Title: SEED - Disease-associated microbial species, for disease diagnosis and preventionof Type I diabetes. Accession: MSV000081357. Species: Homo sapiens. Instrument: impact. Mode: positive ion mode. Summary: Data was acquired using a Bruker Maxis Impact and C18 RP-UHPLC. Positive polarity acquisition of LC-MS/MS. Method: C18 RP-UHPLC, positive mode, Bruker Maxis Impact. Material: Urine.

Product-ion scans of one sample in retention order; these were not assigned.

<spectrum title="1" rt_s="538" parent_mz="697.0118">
<mz>447.305 695.501 695.461 389.259 311.298 117.095 331.215 694.477 505.344 186.128 157.125 175.136 679.476 226.956 233.176 665.449 693.457 563.380 669.401 506.356</mz>
<relInt>100 86 85 71 64 53 51 44 40 39 38 34 34 33 33 32 30 27 27 27</relInt>
</spectrum>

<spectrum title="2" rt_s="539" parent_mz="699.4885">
<mz>699.490 117.092 389.255 447.299 175.134 505.342 563.386 697.475 226.957 621.433</mz>
<relInt>100 1 1 1 1 1 1 1 1 1</relInt>
</spectrum>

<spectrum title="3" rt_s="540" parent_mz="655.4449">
<mz>655.445 652.431 653.447 338.112 337.112 632.936 652.945 305.162 632.440 652.186 311.301 652.571 651.962 652.085 520.785 625.556 652.751 312.306 633.442 87.043</mz>
<relInt>100 12 11 8 8 5 5 5 4 4 4 2 2 2 2 2 2 2 2 2</relInt>
</spectrum>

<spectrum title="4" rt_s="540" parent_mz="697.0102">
<mz>693.466 117.094 447.297 694.472 563.386 695.466 389.256 505.349 175.137 679.482 233.180 621.423 331.217 664.460 622.436 693.592 226.958 186.127 157.106 564.394 99.081</mz>
<relInt>100 64 63 55 54 52 51 48 46 43 40 38 32 26 26 26 25 25 23 21 20</relInt>
</spectrum>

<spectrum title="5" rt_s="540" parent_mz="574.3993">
<mz>574.398 571.428 572.432 337.113 261.115 322.878 365.141 390.859 572.044</mz>
<relInt>100 67 20 14 8 8 8 7 6</relInt>
</spectrum>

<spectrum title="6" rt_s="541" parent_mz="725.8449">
<mz>725.843 496.343 723.495 467.313 722.425 117.092 679.481 621.431 496.844 438.299 722.633 409.272 723.397 706.500 447.296 389.261 563.382 244.170 322.207 525.864 351.728 409.777 467.821 226.954 713.428 389.240 655.439</mz>
<relInt>100 4 3 2 2 2 2 2 2 2 2 2 2 2 2 1 1 1 1 1 1 1 1 1 1 1 1</relInt>
</spectrum>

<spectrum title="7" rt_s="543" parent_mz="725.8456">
<mz>725.844 467.323 409.279 723.505 525.362 621.430 447.305 706.504 438.802 496.340 389.251 117.092 409.776 679.482 157.124 157.106 244.173 496.845 723.404 707.477 699.998 563.388 448.308 273.166 526.846 706.178 706.826 380.261</mz>
<relInt>100 3 3 3 2 2 2 2 2 2 2 2 2 2 1 1 1 1 1 1 1 1 1 1 1 1 1 1</relInt>
</spectrum>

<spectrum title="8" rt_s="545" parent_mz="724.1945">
<mz>409.275 722.490 447.301 505.347 722.424 563.382 438.301 389.260 496.341 720.495 721.409 351.232 175.136 157.121 722.625 721.508 679.477 496.841 380.252 670.945</mz>
<relInt>100 99 90 88 85 81 79 75 73 72 66 66 64 60 60 59 58 52 48 48</relInt>
</spectrum>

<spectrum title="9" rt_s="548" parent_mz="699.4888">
<mz>699.487 226.953 697.471 697.969 696.463 696.963 158.967 423.378 175.135 313.208 662.439 696.221 157.105 362.931 696.005 445.281</mz>
<relInt>100 10 5 4 3 3 3 2 2 2 2 2 2 2 2 2</relInt>
</spectrum>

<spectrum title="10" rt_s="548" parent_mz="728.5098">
<mz>725.845 725.510 726.180 728.510 726.513 726.850 724.980</mz>
<relInt>100 90 75 64 39 11 6</relInt>
</spectrum>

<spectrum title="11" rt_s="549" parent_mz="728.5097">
<mz>728.511 725.845 725.511 726.180 726.515 726.849 724.982</mz>
<relInt>100 97 79 65 32 14 5</relInt>
</spectrum>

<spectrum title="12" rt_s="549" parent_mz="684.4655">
<mz>684.465 680.955 681.455 661.464 661.959 681.951 682.511 681.380</mz>
<relInt>100 17 14 5 3 3 3 2</relInt>
</spectrum>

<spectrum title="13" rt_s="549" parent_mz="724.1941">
<mz>157.123 409.273 389.259 505.337 496.342 117.092 721.505 679.477 563.381 467.315 720.483 621.430 447.295 706.168 554.388 371.249 506.354 496.844 438.792</mz>
<relInt>100 98 92 84 75 72 71 68 55 51 50 50 49 46 43 42 41 41 40</relInt>
</spectrum>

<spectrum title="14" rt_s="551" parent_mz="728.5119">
<mz>728.512 725.845 725.510 726.179 726.514 726.847 724.977</mz>
<relInt>100 46 39 31 15 6 2</relInt>
</spectrum>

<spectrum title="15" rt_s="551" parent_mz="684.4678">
<mz>684.466 680.953 681.464 681.960 661.950 682.540 682.498 669.592 166.096</mz>
<relInt>100 15 10 5 3 2 2 2 2</relInt>
</spectrum>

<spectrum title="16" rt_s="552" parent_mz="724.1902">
<mz>389.257 447.300 505.344 117.093 621.425 563.389 175.134 679.468 496.335 157.106 313.206 722.422 467.320 721.464 448.300 680.473 233.177 409.267 331.214</mz>
<relInt>100 96 81 73 65 55 54 52 48 47 39 36 35 34 32 30 30 30 27</relInt>
</spectrum>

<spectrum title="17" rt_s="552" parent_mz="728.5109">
<mz>728.511 725.845 725.510 726.181 726.514 726.849</mz>
<relInt>100 32 26 22 11 4</relInt>
</spectrum>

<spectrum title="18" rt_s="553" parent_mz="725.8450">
<mz>725.845 117.093 447.299 389.255 679.474 175.136 505.344 563.388 186.127 621.428 723.403 496.342 409.273 438.299 467.314 157.106 380.254 564.398 622.431 233.178</mz>
<relInt>100 4 4 3 3 3 3 3 3 3 2 2 2 2 2 1 1 1 1 1</relInt>
</spectrum>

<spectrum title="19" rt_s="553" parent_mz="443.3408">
<mz>443.341 441.366 441.328</mz>
<relInt>100 4 4</relInt>
</spectrum>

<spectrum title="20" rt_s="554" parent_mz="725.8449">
<mz>725.845 505.342 447.299 389.257 563.386 679.467 117.091 186.127 621.432 233.179 409.271 467.320 157.125 438.295 506.344 175.134 496.340 525.366 448.299 380.252 313.202 157.106 680.473 438.795</mz>
<relInt>100 4 3 3 3 3 3 3 2 2 2 2 2 2 2 1 1 1 1 1 1 1 1 1</relInt>
</spectrum>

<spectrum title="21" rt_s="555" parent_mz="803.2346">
<mz>803.237 438.296 799.603 801.578 409.269 800.601 226.958 799.539 467.322 496.329 447.295 583.396 795.553</mz>
<relInt>100 5 5 4 4 4 4 3 3 3 3 2 2</relInt>
</spectrum>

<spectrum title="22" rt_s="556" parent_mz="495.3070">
<mz>495.308 226.957 90.978 158.967 493.328 400.857</mz>
<relInt>100 22 20 19 9 8</relInt>
</spectrum>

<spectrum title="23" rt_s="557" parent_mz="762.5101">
<mz>728.508 729.012 729.513 727.501 728.006 730.012 226.955 759.572 760.575 759.037 762.518 728.943 216.928 184.076 760.518 728.904 420.890 352.905 728.407</mz>
<relInt>100 68 37 19 14 13 11 10 9 6 5 5 5 4 4 4 3 3 3</relInt>
</spectrum>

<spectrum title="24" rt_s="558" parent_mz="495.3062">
<mz>495.307 158.966 226.955 90.978 184.892 493.671 493.339</mz>
<relInt>100 30 16 12 7 4 4</relInt>
</spectrum>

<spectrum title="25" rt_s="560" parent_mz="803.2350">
<mz>803.235 799.607 800.601 525.358 801.583 800.550 117.093 505.343 467.316 496.838 583.402 554.383 409.279 737.517 467.820 158.967 801.528</mz>
<relInt>100 3 3 3 3 3 2 2 2 2 2 2 2 2 2 1 1</relInt>
</spectrum>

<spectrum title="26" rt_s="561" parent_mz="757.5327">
<mz>757.532 755.563 754.486 754.005 117.090 226.955 727.504 679.466 728.505 505.344 389.248 755.492 216.922 447.295 621.435 563.378 233.176 727.997 186.126</mz>
<relInt>100 1 1 1 1 1 1 1 1 1 1 1 1 1 1 1 1 1 1</relInt>
</spectrum>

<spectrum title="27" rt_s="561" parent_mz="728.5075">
<mz>725.846 725.510 726.180 726.514 726.849 728.510</mz>
<relInt>100 82 72 37 14 9</relInt>
</spectrum>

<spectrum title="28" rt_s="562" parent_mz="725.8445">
<mz>725.845 447.298 467.317 409.275 438.295 496.340 723.402 679.468 525.361 389.258 380.252 117.091 496.839 505.346 563.387 175.135 525.857 621.432 438.798 409.774 467.813 313.204 583.411 506.347</mz>
<relInt>100 2 2 2 1 1 1 1 1 1 1 1 1 1 1 1 1 1 1 1 1 1 1 1</relInt>
</spectrum>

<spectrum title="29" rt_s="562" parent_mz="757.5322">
<mz>757.532 447.299 175.137 117.092 563.383 389.252 621.431 505.343 755.546</mz>
<relInt>100 1 1 1 1 1 1 1 1</relInt>
</spectrum>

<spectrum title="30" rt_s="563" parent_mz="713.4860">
<mz>713.488 467.317 438.295 389.258 117.093 690.491 115.077 496.341 409.275 380.255 505.340 525.357 175.135 351.234 447.297 711.470 679.471 87.045 621.417 157.124 709.987 409.777 108.089 233.177 157.105 496.841 313.200 273.192</mz>
<relInt>100 7 7 6 6 6 5 5 5 5 4 4 4 4 4 3 3 3 3 3 3 3 3 3 2 2 2 2</relInt>
</spectrum>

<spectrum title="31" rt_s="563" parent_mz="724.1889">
<mz>496.341 447.298 389.257 409.275 563.380 467.316 505.342 438.797 525.364 679.470 438.295 175.133 525.869 496.849 380.253 342.227 721.496 371.244 583.399 467.817 621.427 409.778 215.148</mz>
<relInt>100 79 78 77 71 70 60 56 55 54 53 46 40 39 38 36 35 34 34 34 32 32 31</relInt>
</spectrum>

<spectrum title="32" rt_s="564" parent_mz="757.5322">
<mz>757.533 447.299 389.257 505.342 563.380 621.427 117.093 186.126</mz>
<relInt>100 1 1 1 1 1 1 1</relInt>
</spectrum>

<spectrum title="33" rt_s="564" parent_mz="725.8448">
<mz>725.844 438.295 496.341 409.277 447.300 467.316 525.358 679.469 554.382 389.257 467.814 525.862 117.093 380.252 505.344 496.839 621.421 563.383 583.405 186.129 175.134 612.429 351.233 723.485</mz>
<relInt>100 2 2 2 2 1 1 1 1 1 1 1 1 1 1 1 1 1 1 1 1 1 1 1</relInt>
</spectrum>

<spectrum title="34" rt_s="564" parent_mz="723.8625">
<mz>438.294 720.496 467.316 467.820 496.339 409.275 505.344 447.301 389.258 186.126 621.428 720.998 679.470 721.491 563.385 496.848 583.401 554.378 525.861 525.353 313.202 409.774 380.253</mz>
<relInt>100 89 88 85 78 76 70 64 61 59 56 55 53 53 49 48 43 43 42 41 41 40 40</relInt>
</spectrum>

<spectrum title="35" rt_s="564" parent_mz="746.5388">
<mz>725.510 725.845 726.181 726.513 447.301 505.342 175.136 389.256 726.844 563.381 621.427 117.093 186.127 679.473 157.106 737.506 744.513 331.217 233.177 713.484 725.762 744.845 313.203 226.953 564.389 727.196 713.975 622.433</mz>
<relInt>100 95 64 35 18 17 14 13 13 12 10 10 9 8 8 6 6 5 5 5 4 4 4 4 4 4 4 4</relInt>
</spectrum>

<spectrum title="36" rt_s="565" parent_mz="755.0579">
<mz>447.300 563.385 505.338 389.255 117.092 621.426 679.466 186.127 175.134 751.533 753.510 752.530 157.105 737.507 622.440 506.351 233.178 313.202 226.955 331.213 680.467 738.519</mz>
<relInt>100 78 71 70 66 61 55 51 51 49 48 46 39 34 32 30 29 29 27 26 19 19</relInt>
</spectrum>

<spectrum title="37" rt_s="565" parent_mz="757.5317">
<mz>757.532 447.300 505.342 186.127 389.255 563.382 679.471</mz>
<relInt>100 1 1 1 1 1 1</relInt>
</spectrum>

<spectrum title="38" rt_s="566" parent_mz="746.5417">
<mz>725.510 725.843 726.181 726.515 447.299 117.093 389.256 505.342 621.429 563.387 175.133 726.847 233.176 679.469 157.108 186.129 448.304 737.504 622.432 506.348 331.209 313.202 744.851 727.176 564.390 371.246 744.525 390.265</mz>
<relInt>100 97 53 32 22 19 16 14 13 13 11 11 9 9 8 6 6 6 6 5 5 5 5 5 5 4 4 4</relInt>
</spectrum>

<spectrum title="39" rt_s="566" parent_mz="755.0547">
<mz>447.300 505.344 389.257 621.422 175.135 117.093 563.387 679.469 737.515 751.526 186.128 313.206 725.845 752.536 233.175 331.214 157.104 622.425 503.324 506.349 753.501 157.123 738.505 371.245 564.374 390.261</mz>
<relInt>100 83 71 57 53 50 49 47 45 42 42 41 36 32 28 27 27 24 24 24 23 22 21 19 18 18</relInt>
</spectrum>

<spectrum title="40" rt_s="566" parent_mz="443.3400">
<mz>443.340 441.327 440.513 90.978</mz>
<relInt>100 6 5 3</relInt>
</spectrum>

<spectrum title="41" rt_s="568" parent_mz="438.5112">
<mz>438.510 240.919</mz>
<relInt>100 3</relInt>
</spectrum>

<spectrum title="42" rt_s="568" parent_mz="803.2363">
<mz>803.237 496.336 583.400 801.590 800.596 438.299 757.535 409.274 447.299 467.317 525.851 756.531 175.135 525.351 795.552 758.027 757.015 801.477 612.424 496.839 248.172 554.884 800.516 438.799 554.385 744.009 758.529 186.125</mz>
<relInt>100 2 2 2 2 2 2 2 2 2 2 1 1 1 1 1 1 1 1 1 1 1 1 1 1 1 1 1</relInt>
</spectrum>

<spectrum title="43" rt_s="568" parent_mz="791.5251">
<mz>757.531 758.033 758.535 759.037 756.526 757.026 759.539 467.319 789.559 725.507 554.385 766.014 438.288 725.846</mz>
<relInt>100 92 45 17 12 9 5 5 5 4 4 4 4 3</relInt>
</spectrum>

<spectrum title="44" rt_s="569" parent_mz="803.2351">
<mz>803.236 496.340 438.294 525.359 226.956 467.327 447.299 554.887 757.530 496.841 467.815 757.033 641.951 621.425 409.279 799.592 157.128 800.554 801.538 117.092 583.399 726.166 726.508 380.255 801.471 389.267 795.569 801.599</mz>
<relInt>100 3 2 2 2 2 2 2 2 1 1 1 1 1 1 1 1 1 1 1 1 1 1 1 1 1 1 1</relInt>
</spectrum>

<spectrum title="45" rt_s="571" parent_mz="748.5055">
<mz>725.844 725.512 726.181 726.512 726.846 745.539 745.188 744.856 563.384 389.255 505.340 678.605 727.180 117.093 447.307 745.870 679.473 175.135 737.517 725.417 445.286 115.077</mz>
<relInt>100 84 66 39 19 10 9 7 6 5 5 5 5 4 4 4 4 4 3 3 3 3</relInt>
</spectrum>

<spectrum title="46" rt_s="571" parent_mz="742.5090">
<mz>742.509 725.511 725.847 739.584 447.295 726.177 740.515 719.524 389.257 226.953 563.381 505.338 726.520 115.076 175.139 739.187 265.968 739.521 737.513 621.429 679.473 739.472 740.581 186.127 740.691 216.923 725.988 117.094</mz>
<relInt>100 23 16 5 4 4 4 3 3 3 3 3 3 3 3 3 3 2 2 2 2 2 2 2 2 1 1 1</relInt>
</spectrum>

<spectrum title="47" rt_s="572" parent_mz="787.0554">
<mz>787.057 783.891 757.535 784.219 783.599 758.034 785.551 783.557 784.559 756.523 226.954 117.093 679.476 558.809 466.866 175.132 621.427 184.076 757.017 490.824 540.801 331.221 420.864 784.897 447.302 783.781 580.786 398.875</mz>
<relInt>100 5 5 4 3 3 3 3 2 2 2 2 1 1 1 1 1 1 1 1 1 1 1 1 1 1 1 1</relInt>
</spectrum>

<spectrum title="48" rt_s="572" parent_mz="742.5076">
<mz>742.509 725.510 725.845 739.595 719.503 726.175 720.519 389.259 678.600 739.528 740.526 87.044 226.958 740.867 726.514 720.008 117.095 739.858 739.455 273.198 505.339</mz>
<relInt>100 16 11 3 3 3 3 2 2 2 2 2 2 2 2 2 2 2 1 1 1</relInt>
</spectrum>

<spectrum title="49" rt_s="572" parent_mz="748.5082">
<mz>725.846 725.510 726.181 726.515 726.846 745.189 744.854 727.180 745.544 678.614 746.195</mz>
<relInt>100 98 82 41 21 13 8 6 6 6 3</relInt>
</spectrum>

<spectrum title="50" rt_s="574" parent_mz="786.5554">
<mz>786.555 783.899 783.555 447.300 784.224 175.135 505.345 117.092 784.610 784.551 389.257 679.467 233.178 563.385 621.434 564.391 184.076</mz>
<relInt>100 1 1 1 1 1 1 1 1 1 1 1 1 1 1 1 1</relInt>
</spectrum>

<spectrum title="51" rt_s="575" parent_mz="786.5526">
<mz>786.554 505.343 389.258 783.601 447.297 621.431 186.127 783.551 784.563 175.134 783.880</mz>
<relInt>100 1 1 1 1 1 1 1 1 1 1</relInt>
</spectrum>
